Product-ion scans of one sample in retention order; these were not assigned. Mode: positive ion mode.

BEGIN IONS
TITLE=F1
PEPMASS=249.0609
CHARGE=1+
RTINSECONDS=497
114.0889 11
118.9956 11
120.0900 4
145.0934 22
176.0527 9
207.1234 15
231.0445 7
249.0616 100
END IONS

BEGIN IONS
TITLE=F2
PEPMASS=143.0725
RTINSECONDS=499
98.0975 28
115.0526 8
116.0576 25
117.0582 21
143.0729 100
END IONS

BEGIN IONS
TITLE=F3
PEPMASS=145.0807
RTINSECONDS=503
42.0350 22
42.0554 3
72.9357 15
85.0282 50
99.0987 100
127.0513 5
129.0798 36
END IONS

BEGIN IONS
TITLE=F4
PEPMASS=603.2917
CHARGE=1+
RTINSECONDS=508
59.0607 83
131.0692 73
295.1451 33
317.0557 78
371.0824 5
535.0580 100
535.3843 33
569.1796 55
END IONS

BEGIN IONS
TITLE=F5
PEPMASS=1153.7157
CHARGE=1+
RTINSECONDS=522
91.0376 21
264.2721 29
292.1070 14
520.5068 100
520.5852 2
520.8947 10
520.9344 6
538.5054 25
682.5519 23
700.5676 11
844.6055 43
845.1783 8
845.6069 4
862.5931 17
980.1745 16
992.6436 2
1009.4252 2
1025.4371 17
1108.6295 24
1117.6035 9
1135.7026 13
END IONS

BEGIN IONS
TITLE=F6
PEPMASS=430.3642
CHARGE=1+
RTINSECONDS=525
45.0456 60
90.9755 62
103.0375 6
158.9632 79
207.0357 7
219.1007 14
226.9502 100
260.1578 9
277.2160 7
356.2056 4
357.1251 7
377.2913 3
END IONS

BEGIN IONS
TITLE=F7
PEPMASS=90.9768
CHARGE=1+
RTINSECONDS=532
46.9865 3
62.9281 19
65.0383 100
65.0701 4
END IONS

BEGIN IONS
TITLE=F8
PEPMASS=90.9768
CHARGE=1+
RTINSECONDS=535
46.9858 100
62.9282 31
65.0373 83
65.0642 4
END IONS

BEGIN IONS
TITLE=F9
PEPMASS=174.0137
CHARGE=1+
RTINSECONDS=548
118.0613 100
131.0686 54
END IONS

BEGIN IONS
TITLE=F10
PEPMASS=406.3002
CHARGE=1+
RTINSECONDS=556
45.0444 100
136.0854 35
178.0865 28
180.0443 18
197.1273 6
205.1161 18
235.1858 36
235.2175 4
266.1649 49
290.1701 15
360.3161 36
362.0263 17
371.1204 23
END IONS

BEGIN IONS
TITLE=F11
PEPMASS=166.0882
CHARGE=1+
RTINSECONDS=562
82.0460 8
93.0570 6
120.0771 12
121.0888 100
123.0774 11
124.0822 6
125.0697 7
134.0325 14
148.0711 6
151.0502 17
166.0864 63
END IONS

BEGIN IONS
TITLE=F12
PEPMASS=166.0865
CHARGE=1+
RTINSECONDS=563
107.0580 25
111.0410 11
120.0796 63
121.0880 79
123.0778 10
125.0797 3
151.0635 32
166.0880 100
END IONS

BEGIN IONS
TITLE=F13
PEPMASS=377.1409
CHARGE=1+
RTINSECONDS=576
43.0176 46
133.0873 87
149.0986 100
304.1619 50
319.1393 6
319.2143 31
END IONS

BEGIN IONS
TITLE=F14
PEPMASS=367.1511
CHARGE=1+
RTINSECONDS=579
45.0346 42
91.0541 30
121.0984 15
130.0642 10
132.0797 24
138.0544 29
156.0788 24
174.0757 41
179.0687 7
179.1387 22
183.0910 12
184.0708 26
188.0704 77
202.0818 25
205.0927 39
217.0928 14
218.0606 31
219.0680 25
224.1298 9
229.0978 73
240.1022 46
241.1012 12
247.1044 27
253.0990 12
254.0839 13
257.0870 32
258.1131 17
271.1067 13
276.1230 31
281.0916 17
293.1682 9
309.1366 14
309.1627 37
331.1317 22
332.1103 100
349.1345 24
END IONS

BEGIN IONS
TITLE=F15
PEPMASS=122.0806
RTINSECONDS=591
44.0125 6
53.0217 35
57.0328 100
57.0657 3
67.0292 25
68.0336 47
68.0572 4
92.0572 3
94.0408 14
95.0429 68
103.0582 12
END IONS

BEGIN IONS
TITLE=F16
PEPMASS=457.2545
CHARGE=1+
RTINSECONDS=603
45.0458 52
59.0601 58
95.0848 23
138.0652 99
138.1104 3
142.9465 29
149.1299 100
164.0826 33
185.9955 5
193.0809 17
211.0922 31
269.1273 28
326.1605 7
411.1043 31
END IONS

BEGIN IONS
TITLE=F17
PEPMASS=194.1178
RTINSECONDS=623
58.0651 46
124.0859 3
135.0439 100
151.0854 7
END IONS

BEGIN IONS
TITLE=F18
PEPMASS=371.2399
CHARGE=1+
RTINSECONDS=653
45.0344 19
45.0450 11
59.0580 3
73.0261 11
73.0541 1
74.0596 4
89.0574 4
123.0387 1
123.1124 7
126.0994 3
183.0558 1
297.1280 8
310.0602 2
319.3007 1
326.2104 1
353.1648 3
371.2387 100
END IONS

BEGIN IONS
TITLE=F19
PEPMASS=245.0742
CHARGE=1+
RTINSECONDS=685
184.0905 30
203.1326 8
227.1096 24
245.0741 100
END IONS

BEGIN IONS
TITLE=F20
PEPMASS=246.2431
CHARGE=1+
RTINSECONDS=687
58.0637 28
58.0879 1
86.0945 16
106.0846 13
140.9841 4
203.0803 7
228.1566 9
228.1894 11
246.2395 100
END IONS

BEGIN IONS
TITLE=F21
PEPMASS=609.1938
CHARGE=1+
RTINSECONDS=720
45.0434 16
59.0612 14
84.0449 8
147.0754 100
147.1276 2
157.0821 8
173.0353 5
221.0793 7
282.7329 9
299.3068 12
310.3040 12
321.1651 5
355.0635 30
400.9744 25
461.2384 19
463.1194 21
464.1264 14
477.3810 23
522.0164 15
541.9459 4
565.5612 21
568.3185 3
571.1833 15
573.4801 32
END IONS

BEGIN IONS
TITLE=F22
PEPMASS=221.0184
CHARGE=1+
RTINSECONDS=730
148.0876 41
221.0180 100
END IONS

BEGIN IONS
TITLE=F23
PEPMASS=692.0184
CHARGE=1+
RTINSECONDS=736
57.0702 12
98.0646 3
280.0086 36
285.0192 12
291.1305 5
315.9677 18
346.0016 14
347.0135 81
348.0191 6
412.0531 3
439.0384 3
445.0630 7
450.2430 10
454.7108 8
472.0659 23
472.1168 2
488.9709 18
499.0409 4
531.0084 6
543.0263 19
544.0306 8
560.0339 7
574.0126 6
586.0159 35
588.9892 3
596.9003 7
604.0378 12
629.7700 17
630.0082 28
647.0131 6
648.0239 70
648.4066 4
649.0150 14
674.3074 3
675.0071 6
692.0195 100
END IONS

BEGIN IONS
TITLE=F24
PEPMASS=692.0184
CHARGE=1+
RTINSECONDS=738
45.0456 12
215.0440 18
302.0167 48
311.0172 27
312.1462 26
321.2215 5
347.0222 25
347.4032 5
348.0057 5
348.9419 8
428.0028 25
444.9909 11
516.0571 3
542.0530 15
560.0530 43
574.0311 21
581.9548 4
585.0184 19
586.0180 5
587.0330 7
587.3650 5
589.0121 20
604.0399 16
605.0418 17
605.7587 7
646.8675 16
647.0236 14
648.0236 79
649.0276 6
692.0178 100
END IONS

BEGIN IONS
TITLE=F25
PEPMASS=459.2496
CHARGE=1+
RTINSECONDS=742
45.0451 100
85.0621 8
103.0723 4
111.0347 9
118.0855 7
119.0820 3
139.0760 27
140.0677 6
183.0629 2
191.1008 12
242.9252 6
255.0995 6
255.1234 13
277.8023 5
339.3165 4
346.2784 18
354.1634 3
431.2351 5
441.8016 5
444.2319 3
END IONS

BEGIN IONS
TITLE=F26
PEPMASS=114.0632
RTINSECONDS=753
44.0481 37
45.0344 24
68.0478 4
70.0666 100
END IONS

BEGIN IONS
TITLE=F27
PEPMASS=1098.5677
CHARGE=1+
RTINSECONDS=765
296.1418 2
315.0886 1
324.1424 9
552.2713 10
689.9800 3
769.7553 6
791.9121 4
865.6934 1
904.2778 2
923.3892 8
1043.8307 5
1053.8004 5
1074.9686 2
1087.0535 5
1098.5710 100
END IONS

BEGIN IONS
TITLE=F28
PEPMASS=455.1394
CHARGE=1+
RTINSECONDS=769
45.0440 21
59.0621 13
71.0319 2
179.0626 3
212.2009 5
239.0646 100
263.2042 7
323.9718 9
367.7971 15
387.9824 4
411.3765 5
413.9415 3
END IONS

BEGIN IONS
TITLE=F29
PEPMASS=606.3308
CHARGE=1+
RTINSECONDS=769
60.0566 2
70.0638 2
73.0285 4
81.0440 2
110.0720 2
166.0603 23
167.0628 3
175.1175 3
178.1332 3
207.1566 1
223.1553 5
234.1228 14
251.1508 59
252.1514 12
296.1532 2
302.0211 2
324.1445 2
389.9727 5
390.9742 4
401.2918 1
437.2298 11
438.2311 3
471.3045 2
518.5204 2
549.7867 13
550.2886 21
550.7936 3
554.7750 3
555.2818 2
566.2690 3
570.8871 2
589.1487 1
597.3188 3
597.8211 2
598.3255 2
606.3290 100
END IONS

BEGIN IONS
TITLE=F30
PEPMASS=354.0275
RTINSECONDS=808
45.0450 20
142.0992 15
143.0793 20
143.1061 3
156.1156 13
160.0563 22
194.9726 38
196.1280 23
201.0900 28
203.9631 15
217.0795 75
217.1333 5
233.9886 4
238.2161 22
244.0929 19
246.1101 66
247.0918 82
251.0052 5
262.9904 9
264.0275 55
264.0912 4
265.0144 24
292.0262 40
294.0023 19
294.1833 6
294.9919 79
295.0659 2
296.0038 17
297.0051 19
303.8915 9
308.0196 84
309.0030 15
309.2830 9
310.2992 5
311.0166 5
354.0271 100
END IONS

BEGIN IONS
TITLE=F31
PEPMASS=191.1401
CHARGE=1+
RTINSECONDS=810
41.0383 3
84.0821 100
135.1160 17
END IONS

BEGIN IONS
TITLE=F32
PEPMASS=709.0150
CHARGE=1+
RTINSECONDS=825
221.1374 3
325.0976 1
354.9727 3
355.0089 52
356.0189 2
359.7778 2
435.0523 1
453.9620 1
607.3998 3
663.4457 4
664.4431 1
709.0157 100
END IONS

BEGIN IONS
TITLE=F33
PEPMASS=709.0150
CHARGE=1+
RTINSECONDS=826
45.0452 18
45.0732 1
96.0518 5
354.0010 6
355.0128 36
356.0193 2
378.9950 6
605.9916 3
664.4443 2
709.0196 100
END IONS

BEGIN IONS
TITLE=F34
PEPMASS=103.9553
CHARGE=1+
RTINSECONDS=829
45.0578 100
56.0485 19
59.0721 33
60.0807 35
77.0130 45
END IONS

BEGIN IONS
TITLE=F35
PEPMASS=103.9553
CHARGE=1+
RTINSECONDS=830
58.0631 27
59.0725 100
60.0810 34
77.0127 44
END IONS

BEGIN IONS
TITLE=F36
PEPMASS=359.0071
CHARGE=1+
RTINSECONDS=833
45.0432 5
90.0883 6
95.0840 4
99.1145 5
103.0374 8
116.0655 2
116.0883 6
123.1157 17
141.1009 14
143.0804 13
144.0695 12
157.0994 11
160.0621 18
177.0872 42
192.9960 8
195.1409 9
199.9457 6
207.0977 44
242.9879 5
247.0919 57
247.1393 1
250.1189 3
253.1363 17
254.0057 5
254.9964 23
269.0024 2
281.1714 5
297.0012 11
298.9846 28
299.0392 1
299.7385 3
313.0040 43
341.0038 10
359.0096 100
END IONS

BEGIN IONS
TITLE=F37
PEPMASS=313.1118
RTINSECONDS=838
55.0545 26
57.0689 27
91.0536 100
91.0790 5
95.0455 31
99.0417 6
123.0500 7
124.0566 36
149.0252 26
158.0936 7
164.8775 7
166.8893 34
181.0773 5
183.0541 39
191.1074 21
194.0853 42
196.0645 14
199.0677 56
199.1248 2
255.1011 25
296.1573 12
313.1117 55
END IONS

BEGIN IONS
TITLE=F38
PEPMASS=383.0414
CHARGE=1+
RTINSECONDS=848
45.0436 10
72.0805 12
81.0685 3
120.0718 18
127.0787 4
132.0635 5
138.1035 2
178.0950 8
207.0480 5
219.0473 6
233.0271 11
236.1963 3
237.9998 6
249.0562 23
260.1054 4
263.0374 6
275.0283 6
276.0357 9
277.0078 12
293.0486 43
293.3502 7
294.0459 7
294.9929 10
320.3557 2
337.0385 77
337.1869 2
338.0358 12
383.0408 100
END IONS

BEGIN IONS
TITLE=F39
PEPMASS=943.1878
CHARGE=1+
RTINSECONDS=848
633.1251 2
651.1068 58
651.4030 1
652.1121 12
837.2206 2
870.2040 1
926.4465 1
940.2403 2
943.1879 100
END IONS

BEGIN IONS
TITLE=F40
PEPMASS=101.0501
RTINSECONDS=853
43.0168 36
44.0495 5
54.0335 3
55.0426 100
55.9349 29
56.0511 30
57.0526 12
58.0261 16
70.9413 15
71.0582 38
72.9365 13
END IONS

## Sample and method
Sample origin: Homo sapiens
Acquired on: 6545 Q-TOF LC/MS
This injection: dose: 2 uL injection
Study: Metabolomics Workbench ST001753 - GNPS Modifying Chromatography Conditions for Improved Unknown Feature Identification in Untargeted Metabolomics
